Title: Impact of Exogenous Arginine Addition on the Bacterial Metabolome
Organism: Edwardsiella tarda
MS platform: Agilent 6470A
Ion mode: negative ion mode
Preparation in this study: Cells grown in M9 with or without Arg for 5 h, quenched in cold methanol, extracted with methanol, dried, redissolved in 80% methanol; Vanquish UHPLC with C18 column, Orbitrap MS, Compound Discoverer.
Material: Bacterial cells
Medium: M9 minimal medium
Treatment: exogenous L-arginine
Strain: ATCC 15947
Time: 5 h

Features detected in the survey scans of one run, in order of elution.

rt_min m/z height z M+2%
7.04 301.121 1.8e6 - -
7.04 503.203 1.5e6 1 -
7.04 508.267 1.1e6 - -
7.04 510.986 5.6e5 - -
7.04 571.190 4.6e5 - -
7.05 573.206 1.3e6 - -
7.05 483.273 5.5e5 - -
7.06 257.176 3.0e6 1 -
7.06 269.212 2.3e6 - -
7.06 279.157 1.2e6 - -
7.06 222.077 1.2e6 - -
7.06 442.894 7.6e5 - -
7.06 311.128 5.1e5 - -
7.07 315.254 4.8e5 - -
7.08 306.919 1.9e6 - -
7.09 249.113 1.5e6 - -
7.09 453.226 7.2e5 - -
7.09 339.156 5.9e5 - -
7.09 510.881 5.1e5 - -
7.10 213.149 2.6e6 - -
7.10 281.136 1.1e6 - -
7.10 482.216 4.6e5 - -
7.12 543.296 1.1e6 - -
7.12 480.273 9.3e5 - -
7.12 362.940 7.0e5 - -
7.12 641.194 6.3e5 - -
7.12 178.948 4.6e5 - -
7.12 363.179 4.4e5 - -
7.12 295.191 4.4e5 - -
7.13 241.180 9.0e5 - -
7.14 313.078 1.1e6 - -
7.16 396.242 9.4e5 - -
7.16 498.289 4.8e5 - -
7.17 287.121 1.4e6 - -
7.17 394.199 1.4e6 1 -
7.17 650.868 5.8e5 - -
7.18 238.931 1.7e6 - -
7.18 208.097 7.3e5 - -
7.19 317.951 1.1e6 - -
7.19 582.881 1.0e6 - -
7.19 327.217 8.6e5 - -
7.19 237.116 4.7e5 - -
7.20 420.213 9.0e5 - -
7.20 602.232 7.2e5 - -
7.20 385.938 7.0e5 - -
7.20 535.248 5.8e5 - -
7.20 468.262 5.5e5 - -
7.20 311.223 4.5e5 - -
7.20 243.196 4.4e5 - -
7.21 104.953 8.6e5 - -
7.21 140.034 5.0e5 - -
7.22 170.943 7.9e5 - -
7.22 337.118 5.0e5 - -
7.22 116.931 4.4e5 - -
7.24 339.166 1.0e6 - -
7.24 345.168 4.7e5 - -
7.24 112.979 4.6e5 - -
7.25 288.085 1.5e6 - -
7.25 277.180 1.2e6 - -
7.25 356.072 1.2e6 - -
7.25 334.091 1.2e6 - -
7.25 424.060 4.6e5 - -
7.27 282.981 5.8e5 - -
7.28 374.906 1.1e6 - -
7.29 185.077 6.3e5 - -
7.29 724.873 5.9e5 - -
7.30 520.910 3.3e6 - -
7.30 402.893 6.5e5 - -
7.31 514.893 1.5e6 - -
7.32 492.273 1.3e6 1 -
7.32 181.975 6.2e5 - -
7.35 160.976 2.1e6 - -
7.35 482.288 2.1e6 1 -
7.35 247.170 1.2e6 - -
7.35 283.146 4.6e5 - -
7.36 144.922 3.9e6 - -
7.36 198.931 2.3e6 - -
7.36 277.144 1.7e6 1 -
7.36 173.925 1.0e6 - -
7.36 239.067 7.9e5 - -
7.36 250.964 4.4e5 - -
7.37 438.234 1.7e6 1 -
7.37 249.963 1.1e6 - -
7.37 145.922 4.9e5 - -
7.37 293.173 4.9e5 - -
7.38 271.191 9.6e5 - -
7.38 387.286 8.8e5 - -
7.40 378.918 3.8e6 - -
7.40 494.288 2.6e6 1 -
7.40 432.332 5.5e5 - -
7.40 265.148 5.1e5 - -
7.40 562.276 4.9e5 - -
7.41 531.270 1.6e6 1 -
7.43 283.153 7.5e5 - -
7.43 330.761 5.9e5 - -
7.43 295.264 4.7e5 - -
7.43 464.202 3.3e6 1 -
7.43 215.165 1.7e6 - -
7.43 199.169 1.2e6 - -
7.43 532.190 9.4e5 - -
